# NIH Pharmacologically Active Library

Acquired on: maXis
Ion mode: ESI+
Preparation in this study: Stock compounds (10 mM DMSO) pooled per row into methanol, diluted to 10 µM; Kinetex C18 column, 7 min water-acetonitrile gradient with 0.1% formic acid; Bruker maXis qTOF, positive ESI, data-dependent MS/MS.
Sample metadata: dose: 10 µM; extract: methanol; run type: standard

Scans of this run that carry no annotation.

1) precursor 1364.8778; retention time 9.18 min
201.2484   8
226.9474   9
405.2417   8
464.4450   8
478.8294   7
495.2672   7
551.3254   24
553.3956   8
607.3888   16
633.2902   9
663.4544   42
664.4575   14
672.7379   7
686.4393   9
688.4554   8
701.4098   100
702.4119   55
703.4149   42
703.5103   10
704.3973   7
704.4221   12
708.5194   10

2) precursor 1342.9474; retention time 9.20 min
495.2631   5
551.3308   8
607.3925   9
663.4487   11
664.4582   5
685.4357   100
686.4370   34

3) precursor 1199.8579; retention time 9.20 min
109.1011   4
252.0115   4
270.0811   4
432.4724   4
477.2194   5
515.4835   4
522.0020   5
532.3938   4
532.4857   4
537.3938   100
537.5173   4
538.3943   33
539.3901   15
581.9451   4
682.9252   5
685.4375   46
685.5282   5
686.4304   21
687.4385   7
688.4339   7

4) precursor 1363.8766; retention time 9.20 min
455.4727   7
493.8665   7
518.1259   6
535.8252   6
551.3428   13
584.7765   6
607.3986   7
648.1771   6
663.4450   8
664.4536   6
665.4531   7
685.4350   8
692.0785   6
700.6236   6
701.4105   100
702.1838   10
702.4143   49
703.4131   24
703.4995   10
704.3958   7
978.5333   7
994.9634   6

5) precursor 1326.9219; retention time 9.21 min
285.9051   13
297.8703   12
340.6967   11
384.8509   12
434.0383   12
439.2101   26
457.7945   12
495.2693   95
496.2693   59
497.2545   15
514.6659   14
551.3281   70
552.3282   87
553.3480   17
601.2599   13
607.3927   100
608.3895   31
609.4090   15
663.4496   98
664.4493   38
685.4424   13
687.4786   13

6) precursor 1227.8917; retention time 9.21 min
158.9617   7
241.1996   7
456.7777   7
554.7870   8
565.2903   8
565.4228   100
565.5013   7
566.4294   11
567.4341   9
568.4261   8
568.4525   8
569.3742   9
577.3093   7
607.4445   7
669.2012   8
685.4334   48
686.4385   32
700.2549   6
811.5518   8
884.7599   6
897.6770   6
1056.5974   7

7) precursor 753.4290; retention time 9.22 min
94.0680   13
95.0690   12
316.0535   12
335.0702   18
379.7648   12
495.2646   17
647.4229   14
662.4584   13
685.4344   87
686.4441   41
687.4421   17
691.4117   24
691.9059   12
692.4156   18
693.3450   14
695.3373   18
709.3826   100
710.3870   47
711.3827   54
712.3806   20
712.4226   14
713.3717   16

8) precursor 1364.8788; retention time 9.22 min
220.8824   6
259.9660   8
360.8954   8
439.1954   6
493.1726   6
495.2686   13
551.3245   16
552.3337   14
607.3980   8
635.7872   6
663.4543   40
664.4516   6
685.4369   8
686.4570   9
701.4134   100
701.5356   9
702.4142   56
703.4132   23
704.4089   14
708.5225   6
843.4985   6
1112.6361   6

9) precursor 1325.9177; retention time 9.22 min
307.1126   12
374.8897   13
439.2039   15
440.2099   12
489.7971   12
495.1370   11
495.2653   59
496.2688   22
497.2837   15
551.3311   56
552.3323   35
553.3569   20
600.7234   12
607.3919   62
608.3953   42
609.4033   16
629.8692   11
656.1266   14
663.4523   100
664.4644   38
665.4601   21
685.4324   26

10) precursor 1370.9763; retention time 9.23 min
377.8125   15
434.8350   18
464.8271   16
495.2571   18
496.2648   18
496.2768   18
551.3301   100
552.3295   42
590.2232   17
607.3896   64
608.3906   21
663.4532   98
664.4547   75
664.5193   22
665.4507   23
666.4807   19
702.3970   18
703.4148   20
704.4076   18
708.5128   34
709.3854   18
709.5193   34

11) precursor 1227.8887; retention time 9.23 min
158.9718   18
226.9399   17
245.1116   21
415.8071   19
481.2804   19
494.8094   19
496.2758   17
525.2130   17
565.4271   100
566.4308   94
569.3979   35
569.4420   17
570.3952   21
578.3352   19
685.4304   96
686.4346   40
687.4354   35
688.4277   18
868.6781   17
908.5332   22
1118.6150   23
1157.7272   23

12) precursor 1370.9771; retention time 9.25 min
274.8088   14
463.6570   16
483.0467   18
495.2722   34
499.2872   15
540.6329   15
551.3325   40
552.3322   32
607.3823   55
608.3978   33
663.4564   100
664.4521   85
665.4557   13
685.4353   21
692.4306   20
702.3939   19
703.4030   15
704.5182   13
708.5157   30
709.5040   17
711.3919   17
870.6925   16

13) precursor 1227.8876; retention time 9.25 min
166.9853   13
220.9359   11
241.2015   11
255.9387   14
258.3195   11
331.7092   15
366.4297   11
404.8939   12
496.2455   12
565.4310   100
566.4288   43
567.4253   12
569.3876   11
573.7840   12
579.3228   11
593.1821   11
685.4256   27
686.4395   27
701.4070   11
874.2316   15
922.3848   12
1102.5892   12

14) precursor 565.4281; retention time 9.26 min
113.9691   34
195.1268   29
220.1438   20
228.9848   16
258.1053   37
295.1839   18
353.2051   27
358.1523   27
358.7364   22
362.2432   17
362.8344   23
372.2397   29
372.8352   21
379.1644   22
385.8440   26
405.2905   23
426.7555   16
524.2882   27
545.3635   35
562.3707   20
562.4037   19
563.3865   100

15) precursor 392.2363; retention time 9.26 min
102.9287   56
109.0990   39
131.0876   40
136.9303   41
147.1161   83
148.1163   74
190.8959   39
194.9527   64
222.9399   39
248.9888   49
251.0152   54
253.0152   40
269.0257   100
288.0395   61
289.0705   40
305.0472   64
306.0148   41
306.0475   47
309.0304   35
320.3777   39
363.0575   38
390.2265   36

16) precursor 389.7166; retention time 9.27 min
105.0625   33
121.0294   33
147.1174   100
149.0244   35
182.9533   30
188.8965   36
188.9184   36
203.0652   28
224.9354   32
231.8988   31
237.9326   38
251.0015   43
256.9326   35
269.0323   35
302.2903   33
302.9759   31
305.0484   36
306.0531   52
307.0513   31
311.0773   30
363.0878   28
365.1016   34

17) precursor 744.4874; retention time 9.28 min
107.9669   29
161.0690   40
191.0967   25
251.0109   29
283.9633   32
286.0162   31
439.8086   32
475.1769   26
492.2359   28
505.1472   29
513.2202   40
533.2208   26
567.2748   43
583.8721   33
616.8054   29
631.5384   31
650.7081   30
685.3668   41
685.4413   100
686.4398   47
687.4405   44
742.4998   29

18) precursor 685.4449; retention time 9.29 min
140.9204   4
147.1133   4
170.9353   4
223.0645   3
291.9707   3
301.0940   3
381.8694   3
382.8775   3
383.1446   4
384.1382   4
389.8842   4
417.3177   3
445.2763   3
483.2685   3
500.1713   3
512.1987   4
526.8100   4
545.7293   4
593.3211   3
599.9083   3
682.9194   3
685.4349   100

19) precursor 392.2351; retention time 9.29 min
115.0059   16
132.0997   22
132.9169   19
147.1180   100
185.0022   18
194.9567   34
202.9005   21
214.9007   16
248.9857   20
251.0189   35
252.0125   16
259.8245   17
263.9439   17
269.0219   76
287.0319   36
288.0458   24
293.0259   16
305.0458   34
305.0995   18
307.0714   26
311.0683   42
329.0737   17

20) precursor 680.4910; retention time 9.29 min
167.0492   36
215.9172   30
222.8535   33
251.0443   28
259.9368   27
284.9499   35
344.8641   28
383.1438   70
384.1364   54
390.2969   37
425.0990   34
439.2040   99
445.8182   38
495.1851   29
495.2607   60
496.2747   37
551.3265   100
552.3277   77
585.3585   32
607.3911   79
665.4807   27
675.7399   27

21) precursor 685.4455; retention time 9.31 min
74.9172   8
145.8945   7
146.1615   7
159.0821   8
198.9370   8
214.9172   13
214.9505   9
216.9530   8
268.1514   8
283.8056   9
361.0238   7
434.7062   7
441.2079   7
446.8488   7
474.2414   10
474.8614   8
568.9161   8
576.1978   8
624.2620   8
657.7128   7
683.4369   8
685.4363   100

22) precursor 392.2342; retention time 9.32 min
97.9904   18
105.0722   21
140.9158   35
147.1187   100
148.1211   39
158.9241   19
194.9680   22
209.0504   23
212.9604   21
214.9213   19
243.0996   20
248.9655   20
251.0155   26
267.9657   24
269.0334   36
287.0384   23
293.0617   27
305.0431   65
322.8691   18
329.8480   18
331.3788   23
362.1175   19

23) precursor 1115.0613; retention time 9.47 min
172.9816   12
176.0235   14
178.0229   16
190.0005   15
192.0152   12
193.0800   12
194.0356   100
195.0235   15
196.0333   13
205.0154   16
732.6644   18
771.2032   11
820.2385   14
858.2675   11
867.5635   10
891.9556   20
895.4720   13
914.3311   18
919.6650   15
921.9781   10
929.4203   13
1005.9802   12

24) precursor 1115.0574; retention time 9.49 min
65.0097   15
159.8586   15
180.9129   10
185.1131   18
190.0058   13
192.0110   11
193.9159   16
194.0359   100
196.0297   63
204.0332   13
392.2811   13
619.7592   10
670.6945   13
686.4294   9
699.5802   10
840.6961   11
863.6862   10
904.8881   24
921.9772   15
944.0022   14
967.7973   12
1042.3922   14

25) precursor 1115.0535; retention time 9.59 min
133.9790   18
192.0248   17
194.0345   100
195.0354   25
196.0288   42
196.1534   9
197.0381   13
204.0256   24
206.0253   14
212.0044   26
223.9959   16
478.7679   13
497.6905   20
720.6352   11
757.5670   11
790.8087   9
805.1509   18
811.5283   12
854.2422   14
879.7399   24
904.1458   22
922.9746   16

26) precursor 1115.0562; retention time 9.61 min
51.0359   28
160.9679   22
169.0333   14
173.0941   17
174.0145   26
178.0228   34
192.0194   12
193.8994   32
194.0357   94
195.0291   17
196.0307   100
197.0773   13
204.0305   20
385.3312   31
519.1411   16
833.0908   19
922.0172   13
934.5300   17
961.0177   10
984.9688   11
985.0250   16
994.4045   12

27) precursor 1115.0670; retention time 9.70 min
83.8675   17
106.9188   10
107.9709   14
130.9736   19
162.9942   9
174.0038   27
176.0049   11
192.0203   10
194.0338   71
194.1156   12
195.0329   11
196.0341   100
197.0343   17
204.0245   11
382.2624   13
492.2045   12
509.6658   13
798.5627   10
801.2140   24
824.6614   20
909.2581   12
923.0050   10

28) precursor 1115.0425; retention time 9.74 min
90.1168   21
125.8966   26
149.0899   27
168.8497   19
192.0084   21
193.7692   26
194.0366   92
195.0411   31
195.0874   25
196.0330   100
202.0086   15
206.0369   18
299.0600   17
391.2769   21
412.8454   20
585.2001   21
614.2030   16
703.6190   19
869.4991   16
922.0264   15
943.9663   16
966.5602   17

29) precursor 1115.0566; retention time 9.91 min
71.0845   33
129.9870   43
171.0603   32
194.0338   100
195.0397   47
196.0340   83
197.7876   33
204.0277   42
213.9972   21
516.2699   41
629.2095   39
685.4185   29
728.0868   47
854.2836   34
865.4951   33
867.5925   36
941.9675   39
943.4036   35
950.8150   15
951.8647   32
1004.6862   19
1051.9248   29
